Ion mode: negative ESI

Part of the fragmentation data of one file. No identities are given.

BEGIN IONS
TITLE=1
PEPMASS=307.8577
190.9263 100
END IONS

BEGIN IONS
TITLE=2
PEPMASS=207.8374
160.8424 86
162.8394 100
164.8343 36
END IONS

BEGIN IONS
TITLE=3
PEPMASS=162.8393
160.8432 100
162.8402 98
END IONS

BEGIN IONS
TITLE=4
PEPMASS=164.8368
160.8432 100
162.8402 98
164.8389 30
END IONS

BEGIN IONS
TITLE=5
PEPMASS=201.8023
160.8432 100
162.8402 98
164.8389 30
END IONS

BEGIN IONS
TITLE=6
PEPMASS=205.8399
160.8432 100
162.8402 98
164.8389 30
END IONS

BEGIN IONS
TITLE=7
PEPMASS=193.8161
125.8730 11
160.8414 90
162.8401 100
END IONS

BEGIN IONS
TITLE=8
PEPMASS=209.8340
160.8426 100
162.8383 93
END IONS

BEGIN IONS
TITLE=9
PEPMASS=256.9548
160.8402 100
162.8396 100
END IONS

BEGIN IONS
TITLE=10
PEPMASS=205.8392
160.8447 100
162.8387 37
END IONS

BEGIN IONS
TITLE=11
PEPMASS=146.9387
130.9671 100
146.9410 75
END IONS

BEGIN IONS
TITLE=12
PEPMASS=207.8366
160.8447 100
162.8387 37
END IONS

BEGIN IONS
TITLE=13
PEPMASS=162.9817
134.8654 100
162.9809 94
END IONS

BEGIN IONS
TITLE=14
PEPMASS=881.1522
134.8654 96
162.9809 90
180.9715 100
END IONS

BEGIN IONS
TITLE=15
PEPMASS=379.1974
134.8660 100
162.9833 98
180.9733 47
END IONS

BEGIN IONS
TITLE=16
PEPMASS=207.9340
132.8701 94
134.8646 100
162.9794 82
END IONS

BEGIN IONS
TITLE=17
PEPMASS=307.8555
134.8693 21
162.9854 18
178.9798 20
190.9256 13
206.9726 100
END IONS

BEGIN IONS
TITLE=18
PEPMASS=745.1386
180.9737 21
206.9730 100
END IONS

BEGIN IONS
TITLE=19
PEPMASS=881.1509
169.0160 14
180.9728 29
206.9738 100
END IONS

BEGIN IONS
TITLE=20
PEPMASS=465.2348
132.8649 26
134.8661 27
190.9287 28
206.9740 100
289.0762 23
END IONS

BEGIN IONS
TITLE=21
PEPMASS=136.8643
134.8657 100
END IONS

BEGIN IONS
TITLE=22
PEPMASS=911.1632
134.8657 30
162.9834 18
180.8993 14
190.9274 22
206.9716 100
END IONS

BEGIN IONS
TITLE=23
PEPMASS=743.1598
132.8672 37
206.9720 100
289.0677 34
301.0709 27
END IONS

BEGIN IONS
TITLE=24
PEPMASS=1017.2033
206.9714 100
END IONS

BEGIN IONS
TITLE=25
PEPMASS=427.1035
134.8676 13
206.9753 100
END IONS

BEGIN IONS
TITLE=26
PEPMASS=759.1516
132.8672 19
146.9411 14
162.9774 24
178.9769 13
180.9736 32
206.9720 100
END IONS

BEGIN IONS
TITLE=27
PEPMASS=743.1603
206.9716 100
289.0734 15
END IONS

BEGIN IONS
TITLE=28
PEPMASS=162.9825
134.8658 96
162.9837 100
END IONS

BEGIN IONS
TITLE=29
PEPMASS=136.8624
134.8675 100
END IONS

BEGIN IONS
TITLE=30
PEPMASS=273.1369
134.8669 48
190.9306 100
END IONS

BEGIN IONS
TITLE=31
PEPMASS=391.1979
134.8663 12
178.9757 16
190.9254 15
206.9740 100
END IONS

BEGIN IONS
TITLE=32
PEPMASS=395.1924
132.8685 20
180.9040 12
190.9291 25
206.9723 100
289.0713 22
END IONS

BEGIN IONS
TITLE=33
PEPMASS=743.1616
132.8685 20
134.8639 19
178.9790 17
180.9040 12
190.9291 25
206.9723 100
289.0713 22
END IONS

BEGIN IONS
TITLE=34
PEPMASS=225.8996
190.9304 100
END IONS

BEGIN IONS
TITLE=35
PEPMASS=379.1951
162.9826 52
180.9792 53
190.9246 100
END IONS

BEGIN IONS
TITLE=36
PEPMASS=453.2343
134.8690 22
162.9812 16
178.9811 12
206.9718 100
END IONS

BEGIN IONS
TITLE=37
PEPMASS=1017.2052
132.8691 17
162.9836 22
190.9273 43
206.9743 100
END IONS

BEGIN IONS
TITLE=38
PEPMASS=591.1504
134.8651 73
190.9299 84
215.0668 42
289.0712 100
END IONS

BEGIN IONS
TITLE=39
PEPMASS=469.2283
132.8672 18
134.8665 27
190.9273 23
206.9726 100
END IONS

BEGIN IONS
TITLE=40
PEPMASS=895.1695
162.9828 15
190.9283 20
206.9725 100
END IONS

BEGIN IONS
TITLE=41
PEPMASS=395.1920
180.9750 54
190.9276 100
END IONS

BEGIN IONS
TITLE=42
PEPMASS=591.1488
132.8712 35
146.9381 28
180.9738 31
190.9293 37
206.9730 100
215.0735 20
289.0713 48
END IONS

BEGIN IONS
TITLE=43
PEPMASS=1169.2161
162.9812 100
END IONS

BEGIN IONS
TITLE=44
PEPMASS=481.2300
134.8664 25
162.9830 15
206.9734 100
289.0728 12
END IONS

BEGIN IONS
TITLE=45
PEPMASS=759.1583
134.8664 25
146.9403 23
162.9830 15
206.9734 100
289.0728 12
END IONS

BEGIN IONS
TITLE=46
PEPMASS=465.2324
134.8627 15
146.9388 13
162.9818 22
190.9271 16
206.9719 100
END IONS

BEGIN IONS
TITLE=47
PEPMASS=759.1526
132.8680 21
134.8668 17
180.9734 20
190.9268 27
206.9726 100
END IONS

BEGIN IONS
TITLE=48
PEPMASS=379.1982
134.8675 23
146.9399 13
180.9713 18
190.9227 18
206.9717 100
END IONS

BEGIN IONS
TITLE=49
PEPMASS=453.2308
134.8665 20
180.9728 19
206.9729 100
END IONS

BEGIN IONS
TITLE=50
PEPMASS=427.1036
132.8672 28
162.9836 23
178.9816 14
190.9316 26
206.9718 100
END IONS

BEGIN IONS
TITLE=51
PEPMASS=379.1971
132.8670 18
134.8691 18
180.9724 17
206.9724 100
END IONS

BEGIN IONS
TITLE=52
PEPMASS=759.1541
132.8676 100
305.0653 85
317.0677 81
END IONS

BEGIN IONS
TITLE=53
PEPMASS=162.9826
132.8680 100
END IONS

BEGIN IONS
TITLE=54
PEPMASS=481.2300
132.8680 42
190.9260 43
225.8985 25
289.0697 60
301.0730 100
305.0659 58
END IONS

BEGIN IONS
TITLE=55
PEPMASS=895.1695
169.0163 20
180.9721 23
190.9272 43
283.0619 20
289.0699 54
301.0720 83
441.0867 33
453.0806 36
743.1610 16
895.1677 100
END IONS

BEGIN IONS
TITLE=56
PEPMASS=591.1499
132.8688 13
190.9325 27
206.9729 100
225.8979 12
289.0694 21
END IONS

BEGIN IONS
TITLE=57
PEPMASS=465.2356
134.8676 15
162.9825 25
206.9730 100
289.0759 13
END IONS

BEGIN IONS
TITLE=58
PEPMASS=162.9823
132.8697 100
162.9842 59
END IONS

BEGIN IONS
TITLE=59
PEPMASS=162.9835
162.9847 100
END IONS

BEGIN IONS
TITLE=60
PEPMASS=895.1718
162.9847 16
180.9751 21
190.9310 13
206.9726 100
301.0739 16
END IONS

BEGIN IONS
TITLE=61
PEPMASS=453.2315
134.8638 20
162.9815 13
206.9734 100
225.8997 8
END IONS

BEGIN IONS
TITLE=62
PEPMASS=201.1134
162.9839 100
END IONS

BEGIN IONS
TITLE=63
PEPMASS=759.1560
132.8715 17
134.8664 13
162.9839 15
180.9725 11
190.9285 13
206.9739 100
215.8694 21
END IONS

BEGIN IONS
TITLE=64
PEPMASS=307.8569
132.8695 18
134.8641 13
162.9830 17
190.9288 19
206.9734 100
END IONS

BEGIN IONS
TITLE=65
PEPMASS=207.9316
206.9720 100
END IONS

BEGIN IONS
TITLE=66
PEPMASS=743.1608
162.9824 16
206.9711 100
289.0732 22
END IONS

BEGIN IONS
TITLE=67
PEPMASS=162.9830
132.8674 49
134.8652 44
162.9866 100
END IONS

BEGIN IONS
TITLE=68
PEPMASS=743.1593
132.8684 21
134.8647 16
178.9777 14
190.9251 14
206.9733 100
289.0727 22
301.0746 17
END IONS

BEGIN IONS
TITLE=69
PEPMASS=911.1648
132.8684 21
134.8647 16
146.9395 12
178.9777 14
190.9251 14
206.9733 100
289.0727 22
301.0746 17
END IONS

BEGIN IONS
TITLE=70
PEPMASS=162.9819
132.8709 100
END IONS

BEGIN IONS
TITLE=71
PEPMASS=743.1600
132.8692 19
215.0701 14
215.8695 25
225.9010 19
283.0638 11
289.0704 60
301.0724 100
439.1010 12
441.0837 12
453.0786 24
591.1393 33
743.1627 50
END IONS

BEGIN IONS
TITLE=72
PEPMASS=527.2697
132.8684 19
146.9399 12
180.9774 27
206.9733 100
225.8973 16
289.0732 33
301.0688 43
END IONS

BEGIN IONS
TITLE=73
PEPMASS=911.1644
134.8655 12
162.9854 13
180.8965 8
180.9698 11
206.9716 100
END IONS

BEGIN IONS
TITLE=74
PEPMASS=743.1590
134.8661 12
162.9842 10
180.8977 13
180.9745 17
206.9728 100
END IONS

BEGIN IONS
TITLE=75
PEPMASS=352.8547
134.8658 19
206.9718 100
END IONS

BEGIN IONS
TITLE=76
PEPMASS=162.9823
146.9395 70
162.9833 100
END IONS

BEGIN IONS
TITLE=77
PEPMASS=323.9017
162.9816 25
178.9794 12
206.9729 100
END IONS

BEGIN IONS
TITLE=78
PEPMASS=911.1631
146.9395 41
180.9714 55
217.8618 60
248.9605 39
301.0739 32
911.1666 100
END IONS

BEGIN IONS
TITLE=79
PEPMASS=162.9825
162.9792 100
END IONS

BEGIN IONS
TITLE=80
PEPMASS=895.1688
206.9727 100
225.9012 12
895.1732 24
END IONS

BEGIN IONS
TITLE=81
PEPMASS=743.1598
162.9822 22
190.9258 10
206.9723 100
215.8650 20
217.8654 16
289.0728 40
301.0697 61
591.1366 18
END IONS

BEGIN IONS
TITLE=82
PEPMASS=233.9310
134.8648 100
162.9798 66
180.9735 99
END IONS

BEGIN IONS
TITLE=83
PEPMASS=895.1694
134.8648 19
162.9798 13
180.9735 19
190.9279 12
206.9718 100
215.8684 15
217.8681 13
END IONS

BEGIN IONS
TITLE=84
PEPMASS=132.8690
132.8688 100
END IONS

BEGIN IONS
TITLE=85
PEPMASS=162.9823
134.8668 100
162.9821 71
END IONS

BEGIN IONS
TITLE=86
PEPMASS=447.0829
134.8670 3
137.0228 4
149.0186 3
169.0147 9
215.0723 7
257.0814 4
271.0641 12
283.0622 22
289.0714 69
301.0728 100
421.0939 4
439.1043 5
441.0841 36
END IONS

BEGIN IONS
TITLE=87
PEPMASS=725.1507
134.8666 5
169.0144 11
206.9721 7
215.0754 10
271.0634 15
283.0600 19
289.0715 69
301.0717 100
441.0823 45
453.0833 56
573.1430 13
591.1174 29
591.1451 21
725.1495 16
END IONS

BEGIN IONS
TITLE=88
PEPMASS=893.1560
137.0228 4
169.0147 9
215.0723 7
271.0641 12
283.0622 22
289.0714 69
301.0728 100
439.1043 5
441.0841 34
453.0839 43
573.1377 9
591.1230 26
725.1498 14
743.1622 44
END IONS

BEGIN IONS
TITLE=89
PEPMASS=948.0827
169.0147 8
271.0641 10
283.0622 19
289.0714 58
301.0728 84
441.0841 30
453.0839 39
573.1377 7
591.1230 21
725.1498 12
743.1622 37
895.1721 100
917.1578 8
948.0838 12
END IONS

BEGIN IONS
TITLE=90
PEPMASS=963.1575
169.0147 8
215.0723 5
271.0641 10
283.0622 19
289.0714 56
301.0728 84
441.0841 29
453.0839 36
573.1377 7
591.1230 20
725.1498 12
743.1622 37
895.1721 100
948.0838 12
END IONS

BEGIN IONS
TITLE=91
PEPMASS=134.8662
134.8654 100
END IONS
